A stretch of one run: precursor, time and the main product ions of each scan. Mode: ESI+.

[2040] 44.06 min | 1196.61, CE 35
1179.65|447; 1178.73|480; 1166.70|47; 1161.74|87; 1160.74|48; 1052.60|42; 825.55|42; 710.48|1000; 693.41|47; 452.27|38

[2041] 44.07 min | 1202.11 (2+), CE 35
1924.14|116; 1923.09|159; 1825.06|639; 1824.06|1000; 1806.99|139; 1693.95|130; 1380.76|152; 1309.79|144; 710.51|301; 580.28|239

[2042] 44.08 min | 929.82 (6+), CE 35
1205.22|773; 1200.91|559; 1144.23|584; 1138.35|530; 1133.48|787; 960.73|429; 906.90|1000; 882.21|471; 858.59|583; 758.47|649

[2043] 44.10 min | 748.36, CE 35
730.41|639; 720.40|616; 702.43|347; 649.34|505; 631.33|1000; 603.31|529; 580.34|948; 562.29|110; 534.26|274; 481.23|117

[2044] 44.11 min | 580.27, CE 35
562.28|486; 552.29|1000; 535.32|121; 534.28|196; 481.23|522; 463.22|333; 451.20|129; 352.18|123; 336.25|122; 237.09|261

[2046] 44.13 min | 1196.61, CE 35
1179.67|498; 1178.69|490; 1166.74|48; 1161.66|76; 1160.77|49; 825.45|46; 710.46|1000; 693.41|51; 597.41|37; 452.19|37

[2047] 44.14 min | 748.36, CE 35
730.40|705; 720.37|560; 702.42|387; 649.46|517; 631.28|1000; 603.31|550; 580.36|792; 562.27|104; 534.25|307; 481.34|122

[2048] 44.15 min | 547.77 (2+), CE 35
995.54|87; 748.36|83; 580.38|86; 539.03|109; 533.88|493; 524.92|67; 498.33|1000; 489.25|158; 475.32|88; 440.79|188

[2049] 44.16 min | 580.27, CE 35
562.25|458; 552.34|1000; 535.30|125; 534.30|219; 481.27|549; 463.17|344; 451.23|146; 352.19|123; 336.24|119; 237.12|268

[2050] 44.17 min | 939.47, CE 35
922.55|303; 921.66|42; 710.50|1000; 693.47|26; 452.21|26

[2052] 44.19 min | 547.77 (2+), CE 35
995.48|87; 977.54|62; 748.41|76; 580.33|88; 538.96|96; 533.83|452; 498.35|1000; 489.35|161; 475.31|97; 440.80|196

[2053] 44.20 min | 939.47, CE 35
922.59|305; 921.75|49; 710.46|1000; 693.47|21; 452.22|22

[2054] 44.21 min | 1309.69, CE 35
1292.74|427; 1291.72|440; 1279.80|35; 1274.65|82; 1273.66|65; 1261.78|37; 1139.67|151; 1121.64|57; 825.59|45; 710.45|1000

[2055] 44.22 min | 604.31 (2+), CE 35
1108.49|91; 765.53|54; 764.43|51; 590.38|542; 580.35|55; 554.90|1000; 547.80|123; 545.93|130; 531.74|49; 497.29|132

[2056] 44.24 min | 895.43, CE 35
877.40|832; 867.48|967; 849.46|199; 796.39|1000; 778.39|762; 750.39|512; 727.46|169; 681.41|421; 580.32|181; 552.36|316

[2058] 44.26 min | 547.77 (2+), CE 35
995.41|83; 977.48|76; 748.43|98; 580.35|97; 533.84|567; 525.01|79; 498.28|1000; 489.39|182; 475.26|83; 440.82|198

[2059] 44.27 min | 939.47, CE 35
922.59|248; 921.93|91; 710.46|1000; 452.22|22

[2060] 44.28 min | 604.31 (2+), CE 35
940.70|49; 765.55|56; 590.26|468; 580.44|49; 554.81|1000; 547.81|116; 545.88|86; 530.73|64; 497.42|123; 432.92|43

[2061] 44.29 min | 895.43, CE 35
877.44|875; 867.48|952; 849.51|204; 796.45|1000; 778.38|779; 750.37|509; 727.46|165; 681.47|344; 580.38|181; 552.36|295

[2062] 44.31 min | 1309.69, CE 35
1292.74|473; 1291.74|506; 1274.75|84; 1273.71|70; 1261.77|42; 1139.67|137; 1121.71|65; 922.49|37; 825.56|54; 710.51|1000

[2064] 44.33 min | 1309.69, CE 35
1292.76|436; 1291.71|481; 1279.83|43; 1274.78|73; 1273.76|68; 1261.73|37; 1139.71|144; 1121.71|53; 825.51|48; 710.40|1000

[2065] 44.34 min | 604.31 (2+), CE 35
765.51|171; 590.24|335; 585.79|137; 581.37|115; 555.01|1000; 545.76|275; 535.32|112; 530.90|130; 497.50|310; 481.11|238

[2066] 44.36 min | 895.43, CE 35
877.38|869; 867.47|993; 849.49|195; 796.40|1000; 778.39|823; 750.42|535; 727.44|179; 681.38|424; 580.29|174; 552.42|327

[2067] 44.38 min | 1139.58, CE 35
1122.71|263; 1121.89|157; 1109.58|75; 1105.71|34; 1104.71|52; 922.50|35; 825.57|39; 800.33|28; 710.47|1000; 693.47|27

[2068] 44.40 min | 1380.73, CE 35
1363.75|533; 1362.77|539; 1345.82|218; 1344.92|95; 1196.63|171; 1139.72|49; 1121.66|63; 922.38|52; 825.59|45; 710.48|1000

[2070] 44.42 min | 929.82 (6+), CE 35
1205.25|853; 1200.70|495; 1144.25|629; 1138.19|549; 1133.39|517; 998.60|528; 907.02|1000; 903.49|793; 858.55|882; 758.46|808

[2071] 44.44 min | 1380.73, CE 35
1363.81|506; 1362.79|554; 1350.70|50; 1345.81|205; 1344.99|88; 1196.73|186; 1139.70|48; 1121.65|64; 825.49|50; 710.46|1000

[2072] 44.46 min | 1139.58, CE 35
1122.69|290; 1121.85|154; 1109.86|51; 1105.60|34; 1104.66|46; 922.50|43; 825.46|43; 800.40|27; 710.48|1000; 452.28|31

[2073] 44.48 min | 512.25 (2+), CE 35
924.49|100; 748.49|461; 580.27|871; 498.33|393; 462.86|1000; 453.68|109; 448.21|478; 444.26|605; 405.29|136; 276.23|82

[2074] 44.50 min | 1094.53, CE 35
1077.59|254; 1076.54|781; 1066.66|681; 995.49|1000; 977.43|328; 949.43|174; 880.55|212; 751.44|344; 652.38|171; 651.38|152

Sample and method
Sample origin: Homo sapiens
Mass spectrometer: Thermo LTQ XL
Preparation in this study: Sweat pooled, frozen, lyophilized; SDS-PAGE in 2 gels (175 ug peptides or 2 ug protein), slices excised, in-gel digested, reversed-phase nanoLC-MS/MS (Easy-Spray PepMap) on LTQ XL.
Run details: fraction: gel slice E; material: sweat; treatment: exercise on treadmill; method: gel loaded with 2ug_Protein
Dataset: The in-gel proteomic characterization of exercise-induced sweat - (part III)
